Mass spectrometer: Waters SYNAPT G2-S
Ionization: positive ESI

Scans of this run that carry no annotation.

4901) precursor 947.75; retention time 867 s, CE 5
mz,intensity
54.05,50
61.63,49
62.82,49
110.16,69
143.83,46
216.63,47
217.93,54
235.63,81
248.64,47
249.61,92
259.66,60
271.31,52
297.46,59
365.60,62
391.55,49
394.31,60
396.73,84
402.33,47
402.46,76
471.54,68
509.72,44
549.25,100
561.27,47
585.80,44
611.48,58
637.30,47
659.77,52
705.61,48
710.61,57
735.32,62
802.58,49
831.57,67
832.16,60
887.72,64
895.27,43
900.34,76

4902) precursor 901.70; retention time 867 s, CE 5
mz,intensity
160.89,22
180.63,24
181.02,23
182.60,80
187.82,20
190.30,25
217.00,22
269.74,21
284.29,54
292.10,100
360.52,23
377.31,34
483.06,38
514.63,23
521.30,21
541.17,22
576.04,20
579.21,30
611.47,35
634.05,43
637.95,29
643.52,21
682.32,26
691.64,31
694.42,42
722.05,62
731.03,24
741.54,25
809.19,43
837.62,44
838.59,25
844.98,36
859.02,30
866.34,62
878.70,29
901.72,68

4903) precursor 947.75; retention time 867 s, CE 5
mz,intensity
92.93,49
173.67,25
207.74,37
285.59,29
370.88,32
376.38,35
379.09,34
398.57,29
398.86,51
424.17,100
424.37,45
478.19,49
490.44,72
518.60,26
534.13,28
568.30,51
592.31,77
597.58,23
619.74,29
700.23,49
727.07,29
744.37,51
812.52,49
842.17,23
850.34,29
877.76,25
889.51,23
898.17,23
903.73,26
911.29,32
913.16,49
916.66,26
944.06,23
947.75,94

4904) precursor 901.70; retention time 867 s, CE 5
mz,intensity
52.24,13
54.49,14
136.98,19
240.12,17
328.74,22
332.49,13
413.41,32
509.01,20
517.81,15
588.62,19
598.45,28
638.74,20
665.04,13
689.08,21
860.61,15
875.76,29
887.16,17
901.69,100
901.71,37

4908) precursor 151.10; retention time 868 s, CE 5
mz,intensity
54.74,26
57.91,15
59.08,11
59.11,22
63.36,29
67.90,43
71.56,21
72.35,29
72.62,17
72.96,15
76.00,33
76.25,41
78.06,15
86.96,29
88.73,23
89.07,18
90.41,21
93.16,18
110.07,34
115.41,30
116.13,14
122.13,13
125.95,15
127.10,13
134.79,20
135.09,25
137.27,19
141.13,17
149.34,36
149.36,18
151.09,17
151.10,100
151.38,19

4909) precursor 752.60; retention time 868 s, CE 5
mz,intensity
90.31,36
192.81,23
217.94,24
227.20,24
235.79,30
327.03,23
327.08,36
336.53,45
358.32,51
369.18,26
411.55,23
443.78,24
460.48,26
462.41,45
474.05,42
495.75,69
507.67,44
528.65,30
534.72,32
590.44,27
598.62,21
653.84,27
655.49,24
658.08,90
660.26,41
663.85,65
706.78,35
745.67,23
752.46,39
752.59,100
752.61,46

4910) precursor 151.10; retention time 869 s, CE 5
mz,intensity
67.06,32
86.31,39
96.06,29
98.07,100
109.08,56
151.10,44

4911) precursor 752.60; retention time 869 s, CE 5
mz,intensity
154.40,17
225.60,17
227.21,34
267.48,23
276.62,33
327.94,24
341.31,48
342.38,25
556.34,25
560.49,25
562.76,18
602.16,23
641.46,30
646.41,29
694.99,23
711.37,23
741.05,47
741.51,25
748.75,100
752.53,16
752.59,65
752.61,76

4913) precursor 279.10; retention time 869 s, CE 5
mz,intensity
51.85,5
55.28,3
64.50,3
69.16,4
70.29,5
72.38,3
78.58,3
86.61,3
93.02,2
119.86,6
129.37,3
150.06,5
155.44,4
171.04,2
173.06,3
174.10,2
176.07,2
176.47,5
181.84,3
196.06,3
198.69,4
201.05,41
202.05,6
204.14,6
221.50,3
223.85,2
225.09,4
226.36,4
226.42,3
231.85,2
234.89,4
258.36,3
262.13,3
264.79,7
269.78,7
279.10,100

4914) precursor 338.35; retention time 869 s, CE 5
mz,intensity
65.47,30
68.40,32
73.06,27
89.15,32
104.44,27
126.09,37
175.93,27
212.20,59
254.25,87
254.26,27
257.41,69
281.55,31
283.22,34
293.16,66
301.48,36
303.31,25
338.35,100

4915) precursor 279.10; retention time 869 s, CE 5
mz,intensity
51.11,3
54.44,4
62.52,1
130.93,2
173.05,2
175.34,2
201.05,26
201.32,4
202.05,7
211.08,3
246.86,4
250.57,2
263.11,3
263.20,2
263.37,6
268.81,2
278.87,1
279.10,100
279.27,1

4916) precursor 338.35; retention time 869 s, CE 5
mz,intensity
111.08,13
117.33,21
127.11,20
132.13,24
156.00,18
181.35,9
197.38,100
201.86,18
239.09,14
253.06,10
256.94,15
269.44,11
282.32,26
285.55,19
293.32,14
310.28,16
323.14,14
338.31,16
338.34,37
338.35,18
